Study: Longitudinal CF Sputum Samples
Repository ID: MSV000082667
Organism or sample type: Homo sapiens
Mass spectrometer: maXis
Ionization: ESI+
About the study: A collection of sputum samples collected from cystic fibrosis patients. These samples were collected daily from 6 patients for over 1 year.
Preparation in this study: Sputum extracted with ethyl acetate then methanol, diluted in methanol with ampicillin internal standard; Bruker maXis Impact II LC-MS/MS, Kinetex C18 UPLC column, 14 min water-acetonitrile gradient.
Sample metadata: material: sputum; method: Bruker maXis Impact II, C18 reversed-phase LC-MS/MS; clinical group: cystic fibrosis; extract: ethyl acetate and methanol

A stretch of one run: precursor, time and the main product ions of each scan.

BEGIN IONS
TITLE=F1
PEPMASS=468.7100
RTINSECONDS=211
86.094 21
116.069 16
118.083 16
120.078 22
124.083 32
129.101 55
132.083 14
136.073 100
147.042 30
156.074 21
159.088 90
169.093 26
170.058 33
183.147 24
190.064 26
215.137 43
217.129 19
229.151 25
246.132 29
255.137 14
259.114 20
260.196 51
270.147 14
281.124 18
297.122 15
311.169 14
317.184 22
327.664 24
340.165 18
389.239 19
389.725 33
390.235 21
398.722 18
439.263 25
451.234 17
460.197 18
END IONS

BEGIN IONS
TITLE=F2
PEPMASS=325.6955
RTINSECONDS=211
84.077 17
103.053 13
114.038 9
119.045 20
120.078 18
129.098 31
130.082 10
136.073 100
137.073 14
143.115 9
147.050 13
157.096 12
158.092 7
159.090 9
165.053 26
171.113 9
174.146 10
177.023 8
180.094 9
182.082 21
182.172 8
186.126 16
193.097 16
209.161 12
254.138 10
263.145 10
271.206 8
273.114 9
278.900 9
282.212 8
283.182 8
299.205 24
307.169 9
311.202 8
316.158 8
323.142 8
END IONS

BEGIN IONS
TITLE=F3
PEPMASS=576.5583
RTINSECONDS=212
101.068 41
120.077 100
129.099 28
136.073 41
217.163 27
227.175 27
243.129 29
244.093 34
245.116 28
288.075 41
332.159 30
359.116 38
362.185 28
434.917 71
435.257 91
483.941 36
496.279 27
503.298 54
559.825 38
576.565 71
END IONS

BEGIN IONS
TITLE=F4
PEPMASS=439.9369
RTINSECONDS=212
86.096 20
104.047 12
110.071 17
120.082 14
129.101 34
130.082 12
155.078 12
169.128 10
183.148 10
187.141 12
213.085 16
215.138 100
227.111 54
231.124 20
243.133 12
266.157 10
267.163 10
270.191 50
282.192 9
284.125 30
300.060 9
300.155 26
326.200 12
335.689 9
353.202 12
355.201 15
355.282 29
356.283 18
366.252 12
367.703 10
383.277 73
384.297 14
390.734 11
411.722 10
426.242 25
431.743 11
END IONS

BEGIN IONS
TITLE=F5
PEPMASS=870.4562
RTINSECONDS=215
215.142 7
229.152 14
243.130 9
255.099 6
269.125 7
270.114 6
283.141 7
285.153 11
287.129 6
296.081 7
370.178 6
380.155 16
398.168 30
399.162 7
469.222 6
480.214 7
497.239 22
498.237 10
511.253 10
599.811 7
612.320 6
622.277 17
622.322 10
623.280 7
628.333 100
629.329 41
630.337 12
635.269 8
640.298 26
672.273 7
721.349 8
722.347 7
739.351 24
740.368 19
743.303 6
870.455 92
END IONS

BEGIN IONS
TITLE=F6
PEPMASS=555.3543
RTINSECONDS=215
120.080 4
129.100 14
130.083 6
155.096 4
173.129 4
174.057 5
187.151 5
191.116 6
196.099 7
197.130 5
200.160 5
218.145 8
229.116 6
245.186 6
328.127 4
331.232 10
332.857 5
359.198 6
380.224 5
388.709 4
424.242 5
444.154 4
455.160 4
464.682 4
467.756 6
489.754 5
492.292 5
496.370 5
498.674 5
524.643 5
535.289 4
546.845 5
548.273 7
552.296 5
553.298 16
555.355 100
END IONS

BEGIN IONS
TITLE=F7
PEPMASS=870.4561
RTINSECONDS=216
132.104 5
213.087 6
284.149 3
398.172 28
399.167 4
415.195 4
452.213 4
469.241 4
474.238 3
497.233 15
498.232 6
498.277 4
511.245 7
512.228 4
542.295 3
543.256 3
611.317 6
612.315 6
622.287 4
623.265 3
626.274 4
628.329 100
629.332 22
630.344 4
640.294 16
641.312 5
704.331 3
711.359 7
721.349 11
739.359 31
740.369 10
741.404 6
786.772 3
852.443 5
868.508 4
870.456 56
END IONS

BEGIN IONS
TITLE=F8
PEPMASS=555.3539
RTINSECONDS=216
86.096 4
127.083 4
129.100 11
130.084 6
136.075 2
147.112 11
155.083 4
199.141 2
201.124 3
213.124 2
217.079 2
218.152 7
229.155 4
233.165 2
240.092 2
245.197 2
258.148 8
277.121 2
286.139 3
297.159 3
330.179 2
332.243 2
426.234 3
442.271 2
467.255 3
467.755 3
468.261 3
485.253 2
496.364 8
497.356 2
517.303 2
546.281 2
552.311 2
553.320 3
553.799 2
555.355 100
END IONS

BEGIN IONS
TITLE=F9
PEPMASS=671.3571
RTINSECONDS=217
84.081 9
120.077 7
129.099 8
136.077 8
157.097 11
177.100 7
187.139 23
199.103 17
201.123 28
215.143 8
216.138 7
217.106 8
217.168 9
227.101 100
228.106 17
228.143 10
229.111 7
229.157 7
235.118 11
244.127 12
252.097 7
258.107 8
287.141 7
294.180 8
298.180 13
326.168 56
356.203 10
377.210 8
398.158 8
403.207 8
405.749 8
443.249 78
444.250 27
445.257 10
449.246 8
477.229 7
END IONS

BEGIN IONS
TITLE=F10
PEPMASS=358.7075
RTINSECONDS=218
86.091 9
104.054 7
116.067 9
120.079 9
121.066 9
128.103 14
129.098 11
132.100 7
140.002 6
140.080 10
140.112 7
142.125 6
148.058 8
157.107 10
169.024 7
173.128 100
174.134 7
175.129 7
185.103 13
187.116 6
187.151 6
194.127 26
195.111 15
197.107 7
199.092 10
202.120 9
207.088 6
217.127 7
237.135 41
240.132 6
254.161 42
259.155 19
263.139 23
275.122 7
354.218 6
356.212 9
END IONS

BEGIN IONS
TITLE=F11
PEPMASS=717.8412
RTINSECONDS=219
187.072 9
213.083 10
215.145 15
223.110 23
229.117 7
258.106 100
259.111 14
283.146 13
286.097 8
286.176 9
301.150 34
302.164 7
310.141 16
311.128 7
329.143 81
330.147 22
331.153 8
403.225 7
425.168 12
433.712 7
437.193 9
437.227 9
553.768 37
554.274 27
554.775 16
569.294 13
575.354 7
601.806 7
606.799 7
626.300 9
661.711 7
669.822 7
670.283 8
714.432 8
715.863 11
717.841 53
END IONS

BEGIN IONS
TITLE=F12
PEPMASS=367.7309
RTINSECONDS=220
86.094 18
93.041 2
110.070 20
120.080 4
157.132 18
158.135 3
162.109 4
166.060 19
173.126 3
181.106 11
185.130 3
186.127 3
200.138 2
207.124 16
209.101 19
210.107 3
217.109 3
219.086 5
235.118 100
236.121 10
237.098 6
259.121 2
277.163 3
288.139 2
304.175 5
305.178 2
306.157 19
322.187 4
324.112 3
326.202 2
348.207 2
350.180 2
END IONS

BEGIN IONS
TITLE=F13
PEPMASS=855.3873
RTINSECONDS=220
136.077 8
239.100 18
262.115 7
268.161 8
293.111 14
315.163 9
350.130 17
368.148 11
369.145 7
375.120 7
399.190 7
471.253 8
513.200 8
519.202 6
531.210 21
618.263 7
678.763 10
704.341 8
727.780 8
736.328 11
736.845 12
740.345 7
741.345 39
742.356 16
743.352 7
751.852 7
764.852 11
765.351 12
805.708 9
811.353 7
812.115 6
846.890 14
851.885 7
852.434 6
853.428 17
855.389 100
END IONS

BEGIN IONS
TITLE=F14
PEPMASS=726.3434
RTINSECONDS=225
129.099 8
185.163 8
213.162 3
215.146 4
229.154 7
244.123 6
245.187 4
294.177 7
300.190 4
342.142 3
357.161 4
427.220 3
430.191 3
442.260 3
469.772 4
473.261 3
483.655 4
535.225 4
545.293 3
552.180 4
610.284 3
611.310 4
647.795 3
649.476 3
661.365 3
678.335 4
680.259 3
698.278 9
699.287 5
703.035 3
714.725 5
722.409 4
723.316 3
723.363 5
724.372 13
726.341 100
END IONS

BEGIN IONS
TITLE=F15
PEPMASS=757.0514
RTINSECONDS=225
84.044 12
185.163 78
186.164 19
187.117 14
213.158 100
214.157 23
229.157 14
279.137 17
300.189 37
303.130 13
317.148 11
339.219 14
371.221 11
560.300 11
605.217 12
665.901 11
674.999 13
680.358 25
686.017 10
686.334 28
686.647 10
687.004 17
723.679 14
724.026 12
738.295 13
751.050 23
753.905 13
754.333 11
754.926 10
755.065 14
755.435 14
757.045 72
END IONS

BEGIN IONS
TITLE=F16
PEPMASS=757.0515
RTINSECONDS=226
86.114 11
129.101 11
185.162 83
202.082 12
205.099 16
213.160 100
214.166 11
231.094 9
244.128 13
300.190 24
498.256 10
515.279 15
517.213 11
564.293 10
566.885 11
620.339 10
642.364 11
663.867 9
680.838 10
685.997 11
686.336 9
686.659 16
689.696 11
717.359 14
724.367 10
745.723 10
750.709 15
751.379 22
753.519 10
754.431 21
754.883 11
755.309 9
755.410 40
757.047 90
END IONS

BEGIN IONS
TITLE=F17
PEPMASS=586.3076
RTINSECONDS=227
102.052 5
120.075 6
132.099 5
136.073 6
155.078 6
171.073 4
171.106 5
183.112 6
183.154 6
185.091 4
188.104 4
193.098 4
198.121 5
201.122 13
202.126 5
215.133 6
216.105 4
216.139 6
217.081 11
226.117 5
227.065 12
228.130 5
243.168 100
244.171 14
245.075 15
246.077 4
266.136 4
286.138 4
349.221 4
357.171 4
388.176 4
398.203 4
425.774 4
456.190 4
515.247 4
580.263 4
END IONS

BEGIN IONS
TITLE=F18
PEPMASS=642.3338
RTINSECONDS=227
86.093 7
112.085 10
136.073 7
136.092 5
188.070 5
197.125 4
199.180 10
201.121 5
205.096 6
213.088 4
215.098 4
227.169 5
235.141 6
258.141 5
263.139 10
273.078 4
283.139 5
284.116 5
300.151 5
308.138 9
318.181 6
325.165 12
334.165 5
342.122 4
343.189 5
344.148 6
348.202 4
396.186 5
415.216 15
456.254 12
457.250 5
462.194 5
468.245 6
576.974 5
640.329 4
642.334 100
END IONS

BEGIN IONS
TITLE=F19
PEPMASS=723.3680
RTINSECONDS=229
129.097 9
136.073 11
185.163 100
186.171 9
213.159 85
214.160 17
229.155 13
230.076 6
243.132 12
244.125 8
284.169 6
300.191 20
301.195 6
386.160 6
389.230 7
416.212 6
429.192 9
517.201 10
558.241 9
562.292 6
567.689 6
629.335 14
629.831 8
646.303 11
652.313 6
652.647 9
680.278 6
690.674 7
710.855 15
717.025 14
717.365 22
717.706 7
718.038 6
719.870 7
720.338 9
723.367 55
END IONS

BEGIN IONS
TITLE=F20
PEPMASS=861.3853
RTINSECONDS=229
138.081 10
381.193 9
438.735 7
453.228 7
460.268 8
461.268 8
471.211 8
488.244 10
494.225 8
522.127 9
555.651 8
571.232 8
578.327 8
620.295 7
630.808 10
632.256 8
663.040 7
699.714 7
761.090 10
764.945 7
784.148 10
789.695 10
798.141 8
801.904 9
802.844 7
805.349 7
813.917 7
849.892 7
855.276 8
855.476 11
857.387 11
858.381 7
858.926 9
859.388 14
859.455 14
861.385 100
END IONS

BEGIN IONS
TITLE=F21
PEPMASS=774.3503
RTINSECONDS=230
86.094 9
132.102 10
143.078 7
158.044 9
203.138 10
227.100 7
231.058 28
273.072 15
300.157 7
316.151 5
326.168 24
327.172 6
342.090 8
344.142 8
360.100 8
370.090 7
388.097 100
389.102 18
425.240 5
455.208 8
473.187 28
474.200 11
475.189 6
483.165 5
501.182 98
502.179 21
542.317 7
542.358 5
543.321 7
555.280 6
572.218 73
573.216 18
643.250 17
771.421 7
771.493 6
772.496 8
END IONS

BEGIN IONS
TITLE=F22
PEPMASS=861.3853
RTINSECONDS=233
376.111 1
834.214 1
843.385 1
843.629 1
846.910 1
852.877 1
853.109 1
853.354 1
853.406 1
853.860 1
856.856 1
857.648 1
858.407 1
858.437 1
858.929 1
859.337 1
859.479 1
861.386 100
END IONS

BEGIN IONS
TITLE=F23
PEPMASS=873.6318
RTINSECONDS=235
253.113 2
279.129 6
375.256 2
448.210 2
455.797 2
520.292 3
589.161 3
623.655 2
649.338 2
777.834 2
781.208 2
811.423 3
841.839 2
843.377 4
843.882 3
852.853 3
859.017 2
859.390 4
861.124 3
868.373 2
868.635 2
870.139 2
871.393 3
871.670 3
871.882 100
873.626 10
END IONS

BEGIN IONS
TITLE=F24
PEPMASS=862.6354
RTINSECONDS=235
141.101 2
580.266 2
659.388 2
667.357 2
668.327 2
842.432 3
843.127 4
843.635 2
849.122 2
852.867 7
853.615 3
853.874 3
854.382 3
860.369 2
860.477 2
860.883 49
861.134 100
862.637 10
END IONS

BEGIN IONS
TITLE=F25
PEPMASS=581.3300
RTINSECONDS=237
84.082 13
86.093 15
121.081 18
129.100 73
132.101 17
136.074 40
187.082 13
197.160 12
199.177 21
201.121 15
222.133 11
226.124 31
228.131 11
233.149 44
234.151 12
271.148 12
314.186 12
339.200 21
379.720 12
386.189 12
397.208 15
398.267 13
407.268 12
412.316 19
422.268 12
474.303 13
491.736 12
500.242 20
503.951 13
512.367 13
522.769 19
556.789 40
557.295 21
557.788 17
560.287 13
581.328 100
END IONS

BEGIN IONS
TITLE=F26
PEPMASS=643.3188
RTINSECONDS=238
86.094 11
110.067 10
140.144 8
158.093 8
159.090 34
170.060 14
183.072 8
186.088 10
205.097 38
226.115 9
229.123 8
235.099 11
242.151 10
263.144 11
274.114 7
283.142 21
285.083 7
318.179 17
326.145 100
327.145 18
328.155 14
341.216 8
380.674 8
395.212 10
425.272 12
439.230 11
440.229 14
450.170 8
450.222 10
491.161 8
531.202 8
542.349 8
556.817 8
575.369 8
596.239 9
639.028 8
END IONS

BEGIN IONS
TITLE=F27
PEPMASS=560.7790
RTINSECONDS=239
120.081 28
132.100 51
157.138 15
159.092 27
166.083 17
171.113 13
186.083 13
190.088 15
213.085 24
213.160 17
215.143 12
223.108 100
224.107 14
229.116 14
231.169 39
232.172 13
237.131 16
243.136 16
251.102 79
263.141 25
270.105 12
287.135 30
302.133 16
356.223 23
370.161 17
380.142 67
381.215 17
398.162 54
400.194 23
438.750 13
461.241 18
480.208 19
483.236 16
493.229 16
497.234 38
504.739 13
END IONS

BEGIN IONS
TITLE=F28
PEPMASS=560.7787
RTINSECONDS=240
120.079 6
129.064 5
132.101 12
136.075 9
166.085 7
178.082 5
185.161 6
186.086 7
201.120 5
213.090 9
215.138 9
223.106 100
224.109 15
225.120 5
231.170 26
232.171 10
243.132 9
251.101 54
252.104 7
269.119 5
270.108 12
287.131 16
370.172 7
380.144 79
381.141 6
398.167 49
398.279 5
434.200 9
447.220 6
448.211 5
465.240 11
493.226 19
494.229 7
497.234 30
498.232 8
512.248 7
END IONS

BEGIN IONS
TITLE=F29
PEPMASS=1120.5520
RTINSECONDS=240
251.099 2
341.219 2
380.140 2
392.183 1
398.162 3
471.263 2
493.225 1
497.240 4
498.227 2
590.296 2
591.275 1
604.241 2
610.327 2
611.293 2
628.327 39
629.333 17
629.387 2
630.329 4
741.411 10
742.411 3
762.325 2
870.456 4
871.481 2
873.379 2
890.389 5
891.392 4
892.408 1
956.262 1
971.447 2
989.451 8
990.442 3
991.456 2
1102.544 1
1103.538 1
1118.605 2
1120.550 100
END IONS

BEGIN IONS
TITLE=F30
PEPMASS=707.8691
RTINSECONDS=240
86.092 17
136.075 17
185.089 12
185.131 16
231.167 42
263.139 15
298.174 16
329.144 16
359.118 18
415.256 100
416.263 33
430.160 24
477.232 11
500.755 13
501.238 35
562.317 22
573.148 12
583.785 77
584.277 51
584.787 14
592.788 12
593.290 26
593.810 13
635.326 13
635.829 13
640.321 56
640.839 20
641.841 14
646.151 12
649.335 33
649.824 17
675.335 15
688.366 12
704.294 11
704.394 14
707.869 91
END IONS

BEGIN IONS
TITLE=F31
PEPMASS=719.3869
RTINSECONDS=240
169.093 14
215.139 14
229.149 11
263.144 13
264.141 19
286.176 100
287.174 9
343.161 17
387.224 8
388.225 9
389.233 7
442.229 10
446.204 8
456.237 9
456.710 9
463.262 8
525.229 7
526.819 7
543.000 8
543.664 7
549.752 7
568.292 8
578.294 8
602.825 7
603.324 18
607.340 10
613.810 12
657.358 8
661.336 10
683.382 12
688.829 8
710.372 13
716.305 8
716.380 8
717.365 10
719.391 47
END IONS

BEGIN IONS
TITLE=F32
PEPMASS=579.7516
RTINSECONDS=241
132.104 12
136.075 9
159.091 9
175.083 10
188.068 8
199.178 9
227.173 13
229.116 9
229.153 9
263.142 9
279.182 9
330.147 9
380.145 13
381.697 9
385.345 10
438.251 9
441.244 8
441.750 8
451.173 11
464.661 13
465.711 8
491.270 8
500.210 23
510.212 9
510.291 8
513.791 9
522.767 9
523.033 10
523.211 42
523.680 8
523.713 12
525.212 9
537.966 11
570.294 9
577.318 10
579.750 100
END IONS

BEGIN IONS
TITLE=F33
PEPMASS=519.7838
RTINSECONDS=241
86.094 26
110.070 5
132.101 49
136.076 5
155.081 6
166.058 7
172.107 4
197.128 17
207.123 12
213.088 4
215.138 95
216.141 13
225.124 6
235.118 100
236.120 13
243.132 15
245.186 17
268.162 10
301.128 6
318.146 6
370.183 5
398.179 40
399.184 9
399.259 19
400.259 4
431.237 19
432.241 5
440.242 6
449.251 7
459.235 25
460.240 6
477.243 22
519.782 8
END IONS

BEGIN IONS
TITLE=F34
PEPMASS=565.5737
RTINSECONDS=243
120.080 18
129.100 13
136.073 53
154.048 12
165.053 26
171.109 13
180.098 13
182.079 100
189.087 29
193.096 21
199.174 11
200.141 16
201.118 16
215.140 10
217.145 10
233.148 11
239.101 99
240.107 11
285.092 11
289.209 10
312.125 10
316.150 11
325.199 13
397.272 12
432.209 11
440.223 12
513.278 14
514.268 11
517.261 11
522.295 14
555.341 11
562.287 11
END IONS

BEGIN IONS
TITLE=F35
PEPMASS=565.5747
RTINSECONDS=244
84.078 31
118.082 10
129.099 49
136.074 72
143.118 13
159.080 10
165.053 22
169.097 14
182.079 100
183.084 17
185.055 12
185.127 16
193.095 51
201.120 22
239.101 63
240.103 15
242.182 12
263.133 16
283.142 10
286.137 10
325.190 12
335.409 11
396.257 13
430.764 10
433.261 10
438.269 12
466.925 14
469.311 10
506.299 12
510.807 13
531.304 11
545.038 13
548.310 10
END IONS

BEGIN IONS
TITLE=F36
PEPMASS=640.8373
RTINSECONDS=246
86.096 6
159.093 6
203.141 7
217.139 8
229.153 12
263.136 100
264.140 16
267.136 6
277.119 7
300.158 9
316.155 6
323.171 22
326.173 6
348.691 8
424.730 6
462.258 6
468.246 7
471.223 6
472.253 8
486.226 7
492.967 6
509.782 8
513.132 7
517.315 12
523.827 6
528.776 7
533.291 9
555.302 6
571.321 9
585.306 15
592.375 6
598.332 6
615.317 6
638.389 16
638.874 6
640.832 6
END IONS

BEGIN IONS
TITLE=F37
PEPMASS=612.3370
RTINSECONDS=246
84.076 31
86.093 33
129.101 52
182.089 24
199.178 22
205.103 25
216.155 24
217.110 23
242.185 84
243.134 100
247.145 31
260.198 96
261.196 32
272.159 34
328.217 27
356.218 97
367.257 26
373.280 31
413.198 31
420.761 22
424.957 22
427.234 24
453.733 23
468.938 26
481.651 24
535.088 24
542.262 23
547.248 24
549.980 28
555.273 30
557.237 22
565.294 27
577.922 22
597.387 34
610.278 22
610.337 32
END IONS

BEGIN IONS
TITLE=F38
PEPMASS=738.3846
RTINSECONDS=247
120.081 26
121.083 10
129.100 10
132.103 10
136.087 10
144.062 10
165.103 24
185.095 11
201.123 10
204.082 9
229.154 33
247.147 11
276.133 27
279.169 25
286.140 15
314.143 13
318.187 19
332.156 16
333.171 12
342.200 24
366.196 11
399.228 13
413.276 10
445.224 10
446.248 12
447.270 11
463.255 100
464.264 29
476.199 10
478.740 10
491.251 27
554.341 10
699.363 11
703.397 9
723.866 10
736.434 10
END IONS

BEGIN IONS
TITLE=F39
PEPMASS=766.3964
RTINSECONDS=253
231.170 7
233.094 6
237.122 7
245.092 6
262.082 6
263.140 6
280.128 6
348.104 6
387.274 7
401.147 6
417.165 9
429.148 11
447.145 10
492.293 23
512.168 12
520.212 6
523.735 6
530.186 13
531.192 7
548.202 29
549.199 7
587.194 6
662.349 12
680.901 7
691.849 6
700.337 6
700.851 10
705.725 7
716.425 8
756.892 14
758.693 6
763.429 8
763.936 10
764.425 9
764.614 6
766.392 100
END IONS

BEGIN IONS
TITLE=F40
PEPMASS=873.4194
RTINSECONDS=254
86.093 4
114.890 4
203.062 4
231.062 6
231.167 10
256.163 9
273.071 6
325.127 5
344.140 6
366.703 4
388.103 23
390.105 6
463.246 5
473.181 25
478.262 5
480.255 5
501.185 51
502.174 6
503.196 5
562.048 6
572.218 100
573.223 43
574.225 10
623.750 5
643.257 70
644.261 21
645.264 10
756.338 21
757.349 13
798.289 5
800.746 4
801.049 5
851.391 5
867.346 4
871.168 5
871.883 7
END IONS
